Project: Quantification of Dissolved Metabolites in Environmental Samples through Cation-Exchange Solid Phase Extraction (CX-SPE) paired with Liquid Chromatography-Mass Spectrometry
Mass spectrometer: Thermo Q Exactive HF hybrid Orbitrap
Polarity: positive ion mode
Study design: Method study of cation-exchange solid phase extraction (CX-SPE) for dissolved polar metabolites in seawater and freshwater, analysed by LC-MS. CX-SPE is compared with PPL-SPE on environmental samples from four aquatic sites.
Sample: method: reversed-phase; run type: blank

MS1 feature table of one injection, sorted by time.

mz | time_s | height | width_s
268.882 | 397 | 4.5e4 | 20
197.154 | 397 | 6.0e4 | 4
191.070 | 397 | 5.0e4 | 4
164.107 | 397 | 4.2e4 | 18
101.985 | 398 | 1.3e5 | 431
210.205 | 398 | 8.9e4 | 52
183.989 | 398 | 8.3e4 | 2
215.070 | 398 | 5.3e4 | 26
125.045 | 398 | 4.0e4 | 6
156.991 | 399 | 1.4e5 | 6
181.072 | 399 | 4.5e4 | 19
111.522 | 399 | 4.1e4 | 13
173.165 | 399 | 4.3e4 | 2
203.122 | 400 | 9.3e4 | 133
276.989 | 400 | 1.8e5 | 319
152.995 | 400 | 1.6e5 | 513
163.112 | 400 | 5.9e4 | 3
183.989 | 401 | 8.3e4 | 9
200.165 | 401 | 6.3e4 | 9
209.077 | 402 | 1.0e5 | 17
188.107 | 402 | 4.1e4 | 3
102.092 | 402 | 1.7e5 | 2
149.023 | 402 | 7.8e4 | 24
158.154 | 403 | 2.0e5 | 5
101.980 | 405 | 4.0e4 | 15
281.102 | 407 | 7.6e4 | 3
169.122 | 407 | 6.2e4 | 6
156.991 | 407 | 1.5e5 | 34
299.113 | 407 | 9.7e4 | 3
344.171 | 407 | 7.7e4 | 3
321.095 | 407 | 7.7e4 | 3
189.547 | 407 | 6.7e4 | 3
94.546 | 408 | 1.1e5 | 15
180.544 | 408 | 4.2e4 | 12
183.138 | 409 | 4.5e4 | 2
209.573 | 409 | 4.6e4 | 4
147.081 | 410 | 8.3e4 | 4
199.988 | 410 | 2.7e5 | 17
222.530 | 410 | 6.5e4 | 7
249.206 | 410 | 5.2e4 | 4
